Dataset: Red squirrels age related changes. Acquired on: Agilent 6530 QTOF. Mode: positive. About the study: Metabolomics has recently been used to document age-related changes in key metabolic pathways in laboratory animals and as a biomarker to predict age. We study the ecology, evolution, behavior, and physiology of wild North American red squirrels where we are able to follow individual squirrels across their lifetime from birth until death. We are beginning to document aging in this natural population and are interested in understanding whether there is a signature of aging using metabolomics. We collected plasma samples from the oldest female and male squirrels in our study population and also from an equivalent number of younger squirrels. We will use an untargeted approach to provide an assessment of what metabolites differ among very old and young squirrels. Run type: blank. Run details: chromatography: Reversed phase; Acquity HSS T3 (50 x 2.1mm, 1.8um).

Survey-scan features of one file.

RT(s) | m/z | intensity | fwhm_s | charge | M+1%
1365 | 285.222 | 9.9e3 | 2 | - | -
1365 | 497.356 | 9.0e3 | 4 | 1 | 27
1365 | 607.449 | 7.0e3 | 12 | - | -
1365 | 429.306 | 6.8e3 | 4 | - | -
1365 | 421.333 | 6.8e3 | 7 | - | -
1365 | 330.165 | 6.7e3 | 5 | - | -
1365 | 718.454 | 6.5e3 | 3 | - | -
1365 | 582.439 | 6.4e3 | 3 | - | -
1365 | 688.441 | 6.3e3 | 3 | - | -
1365 | 431.325 | 6.2e3 | 4 | - | -
1365 | 419.318 | 6.1e3 | 3 | - | -
1365 | 473.352 | 6.1e3 | 3 | - | -
1365 | 842.550 | 5.8e3 | 4 | - | -
1365 | 848.569 | 5.6e3 | 3 | 1 | 58
1365 | 716.452 | 5.1e3 | 3 | - | -
1365 | 853.545 | 5.1e3 | 3 | - | -
1365 | 664.434 | 4.9e3 | 3 | - | -
1365 | 872.563 | 4.8e3 | 7 | - | -
1365 | 730.459 | 4.5e3 | 4 | - | -
1365 | 422.304 | 4.4e3 | 4 | - | -
1365 | 313.273 | 4.3e3 | 3 | - | -
1365 | 834.571 | 4.3e3 | 8 | 1 | 59
1365 | 693.459 | 4.2e3 | 4 | - | -
1365 | 829.545 | 4.1e3 | 4 | - | -
1365 | 365.269 | 3.9e3 | 4 | - | -
1365 | 884.545 | 3.8e3 | 9 | - | -
1365 | 844.544 | 3.7e3 | 5 | 1 | 58
1365 | 740.455 | 3.6e3 | 3 | - | -
1365 | 643.436 | 3.4e3 | 8 | - | -
1365 | 711.457 | 3.3e3 | 3 | - | -
1365 | 666.442 | 3.3e3 | 4 | - | -
1365 | 719.469 | 3.2e3 | 3 | - | -
1365 | 714.443 | 3.1e3 | 4 | - | -
1365 | 450.358 | 3.1e3 | 7 | - | -
1366 | 575.412 | 2.0e4 | 3 | 1 | 31
1366 | 309.241 | 1.8e4 | 3 | 1 | 18
1366 | 552.403 | 1.5e4 | 3 | - | -
1366 | 325.214 | 1.4e4 | 4 | 1 | 21
1366 | 376.173 | 1.1e4 | 4 | 1 | 35
1366 | 605.440 | 1.0e4 | 4 | 1 | 45
1366 | 520.387 | 1.0e4 | 8 | - | -
1366 | 698.438 | 9.2e3 | 3 | - | -
1366 | 579.427 | 8.6e3 | 3 | - | -
1366 | 647.450 | 7.6e3 | 12 | - | -
1366 | 529.360 | 7.5e3 | 5 | - | -
1366 | 481.354 | 7.3e3 | 4 | - | -
1366 | 708.430 | 6.8e3 | 3 | - | -
1366 | 658.412 | 6.7e3 | 2 | - | -
1366 | 523.390 | 6.2e3 | 3 | - | -
1366 | 710.442 | 5.9e3 | 3 | - | -
1366 | 672.425 | 5.7e3 | 2 | - | -
1366 | 648.440 | 5.7e3 | 7 | - | -
1366 | 610.419 | 5.6e3 | 3 | - | -
1366 | 627.432 | 5.6e3 | 7 | - | -
1366 | 609.445 | 5.3e3 | 5 | - | -
1366 | 650.447 | 5.1e3 | 7 | - | -
1366 | 857.571 | 5.1e3 | 3 | 1 | 81
1366 | 686.437 | 4.9e3 | 6 | 1 | 67
1366 | 437.339 | 4.9e3 | 4 | - | -
1366 | 593.444 | 4.6e3 | 3 | - | -
1366 | 678.463 | 4.5e3 | 4 | 1 | 61
1366 | 494.378 | 4.4e3 | 6 | - | -
1366 | 451.353 | 4.1e3 | 5 | - | -
1366 | 512.387 | 4.0e3 | 3 | - | -
1366 | 706.465 | 3.8e3 | 6 | - | -
1366 | 604.425 | 3.8e3 | 5 | - | -
1366 | 571.398 | 3.7e3 | 2 | - | -
1366 | 726.443 | 3.6e3 | 4 | - | -
1366 | 746.464 | 3.5e3 | 4 | - | -
1366 | 659.439 | 3.4e3 | 2 | - | -
1366 | 674.434 | 3.4e3 | 7 | - | -
1366 | 709.447 | 3.2e3 | 4 | - | -
1366 | 297.250 | 3.2e3 | 5 | - | -
1366 | 665.449 | 3.2e3 | 3 | - | -
1366 | 646.443 | 3.2e3 | 12 | - | -
1366 | 673.439 | 3.1e3 | 3 | - | -
1366 | 457.334 | 2.0e4 | 3 | - | -
1366 | 461.344 | 1.9e4 | 4 | - | -
1366 | 629.443 | 1.4e4 | 11 | 1 | 46
1366 | 335.168 | 1.2e4 | 5 | 1 | 21
1366 | 467.206 | 8.4e3 | 4 | 1 | 30
1366 | 555.373 | 7.7e3 | 4 | - | -
1366 | 704.452 | 7.6e3 | 4 | 1 | 49
1366 | 495.396 | 7.6e3 | 5 | - | -
1366 | 672.573 | 6.9e3 | 3 | - | -
1366 | 770.470 | 6.0e3 | 4 | - | -
1366 | 670.416 | 5.6e3 | 5 | - | -
1366 | 303.226 | 5.4e3 | 5 | - | -
1366 | 553.393 | 5.2e3 | 4 | - | -
1366 | 606.439 | 5.0e3 | 7 | - | -
1366 | 728.451 | 4.8e3 | 3 | - | -
1366 | 341.164 | 4.5e3 | 5 | - | -
1366 | 700.448 | 4.5e3 | 3 | - | -
1366 | 360.221 | 3.8e3 | 4 | - | -
1367 | 160.101 | 5.7e3 | 4 | - | -
1367 | 756.476 | 5.6e3 | 4 | - | -
1367 | 621.438 | 4.6e3 | 5 | - | -
1367 | 486.367 | 4.1e3 | 3 | - | -
1367 | 365.202 | 3.9e3 | 5 | - | -
1367 | 588.433 | 7.1e3 | 2 | - | -
1367 | 180.614 | 4.2e3 | 3 | - | -
1367 | 923.705 | 3.1e3 | 6 | - | -
1368 | 458.344 | 6.9e3 | 6 | - | -
1368 | 774.498 | 4.0e3 | 9 | 1 | 55
1368 | 592.446 | 3.7e3 | 4 | - | -
1368 | 907.761 | 3.2e3 | 5 | - | -
1368 | 501.377 | 2.1e4 | 3 | 1 | 34
1368 | 413.325 | 1.4e4 | 3 | 1 | 28
1368 | 677.479 | 1.3e4 | 3 | - | -
1368 | 721.505 | 1.2e4 | 3 | - | -
1368 | 765.532 | 8.5e3 | 3 | - | -
1368 | 809.560 | 7.3e3 | 3 | 1 | 52
1368 | 366.193 | 5.5e3 | 5 | - | -
1368 | 584.463 | 5.1e3 | 3 | - | -
1368 | 666.635 | 3.8e3 | 4 | 1 | 65
1368 | 786.505 | 3.6e3 | 5 | - | -
1368 | 307.197 | 3.3e3 | 3 | - | -
1368 | 323.254 | 3.2e3 | 3 | - | -
1369 | 84.960 | 1.8e4 | 6 | - | -
1369 | 718.470 | 5.2e3 | 8 | - | -
1369 | 242.211 | 1.0e4 | 3 | - | -
1369 | 664.456 | 6.4e3 | 3 | 1 | 56
1369 | 405.337 | 3.5e3 | 5 | - | -
1369 | 199.169 | 3.4e3 | 4 | - | -
1370 | 423.346 | 1.4e4 | 4 | 1 | 33
1370 | 140.995 | 8.9e3 | 6 | - | -
1370 | 694.465 | 5.8e3 | 4 | - | -
1370 | 387.183 | 5.4e3 | 2 | - | -
1370 | 716.456 | 5.2e3 | 3 | - | -
1370 | 353.247 | 3.7e3 | 5 | - | -
1370 | 207.174 | 3.4e3 | 10 | - | -
1370 | 266.173 | 3.1e3 | 2 | - | -
1370 | 331.262 | 1.8e4 | 3 | - | -
1370 | 145.954 | 1.2e4 | 6 | - | -
1370 | 99.969 | 1.0e4 | 6 | - | -
1370 | 369.213 | 5.4e3 | 3 | - | -
1370 | 101.964 | 4.4e3 | 5 | - | -
1370 | 143.030 | 3.7e3 | 4 | - | -
1371 | 141.960 | 6.6e3 | 6 | - | -
1371 | 142.990 | 4.1e3 | 5 | - | -
1371 | 116.986 | 3.1e3 | 5 | - | -
1371 | 182.969 | 3.1e3 | 5 | - | -
1371 | 289.193 | 8.8e3 | 4 | 2 | 34
1372 | 485.309 | 1.3e4 | 5 | - | -
1372 | 595.366 | 9.8e3 | 6 | 1 | 40
1372 | 560.389 | 2.2e4 | 3 | - | -
1372 | 585.414 | 1.8e4 | 5 | 1 | 41
1372 | 583.397 | 1.5e4 | 4 | - | -
1372 | 579.407 | 1.4e4 | 6 | - | -
1372 | 299.258 | 1.1e4 | 5 | 1 | 19
1372 | 679.474 | 8.4e3 | 4 | 1 | 34
1372 | 365.267 | 6.9e3 | 3 | - | -
1372 | 488.339 | 6.5e3 | 4 | - | -
1372 | 868.547 | 5.1e3 | 5 | - | -
1372 | 572.425 | 3.6e3 | 5 | - | -
1372 | 610.465 | 3.4e3 | 5 | - | -
1372 | 462.341 | 3.3e3 | 3 | - | -
1372 | 929.737 | 3.2e3 | 10 | - | -
1372 | 881.574 | 3.2e3 | 8 | - | -
1372 | 663.469 | 3.1e3 | 10 | - | -
1372 | 582.399 | 3.0e3 | 3 | - | -
1373 | 379.222 | 1.9e4 | 4 | 1 | 35
1373 | 464.375 | 1.8e4 | 4 | - | -
1373 | 354.196 | 1.6e4 | 5 | - | -
1373 | 700.455 | 1.2e4 | 3 | - | -
1373 | 501.388 | 1.1e4 | 3 | - | -
1373 | 844.567 | 1.1e4 | 5 | 1 | 54
1373 | 465.374 | 1.1e4 | 6 | - | -
1373 | 307.263 | 9.3e3 | 3 | - | -
1373 | 468.355 | 8.9e3 | 3 | - | -
1373 | 467.207 | 8.6e3 | 3 | - | -
1373 | 356.191 | 7.1e3 | 5 | 1 | 33
1373 | 558.458 | 7.0e3 | 3 | - | -
1373 | 393.221 | 6.8e3 | 5 | - | -
1373 | 483.355 | 6.7e3 | 5 | - | -
1373 | 627.444 | 6.3e3 | 9 | 1 | 48
1373 | 301.214 | 6.1e3 | 2 | - | -
1373 | 416.225 | 6.0e3 | 4 | - | -
1373 | 826.529 | 6.0e3 | 4 | 1 | 54
1373 | 601.443 | 5.9e3 | 3 | - | -
1373 | 251.198 | 5.7e3 | 8 | - | -
1373 | 822.581 | 5.5e3 | 5 | - | -
1373 | 403.354 | 5.4e3 | 5 | - | -
1373 | 341.203 | 5.4e3 | 4 | - | -
1373 | 870.557 | 5.4e3 | 3 | - | -
1373 | 363.184 | 4.5e3 | 3 | - | -
1373 | 345.212 | 4.5e3 | 3 | - | -
1373 | 411.245 | 4.5e3 | 3 | - | -
1373 | 425.230 | 4.5e3 | 3 | - | -
1373 | 399.219 | 4.3e3 | 4 | - | -
1373 | 529.374 | 4.2e3 | 6 | - | -
1373 | 370.216 | 3.7e3 | 4 | - | -
1373 | 506.379 | 3.6e3 | 5 | - | -
1373 | 884.563 | 3.5e3 | 8 | - | -
1373 | 648.455 | 3.3e3 | 2 | - | -
1373 | 406.181 | 3.3e3 | 3 | - | -
1373 | 661.474 | 3.2e3 | 12 | - | -
1373 | 602.426 | 3.2e3 | 5 | - | -
1373 | 250.178 | 2.2e4 | 2 | - | -
1373 | 223.170 | 2.1e4 | 6 | - | -
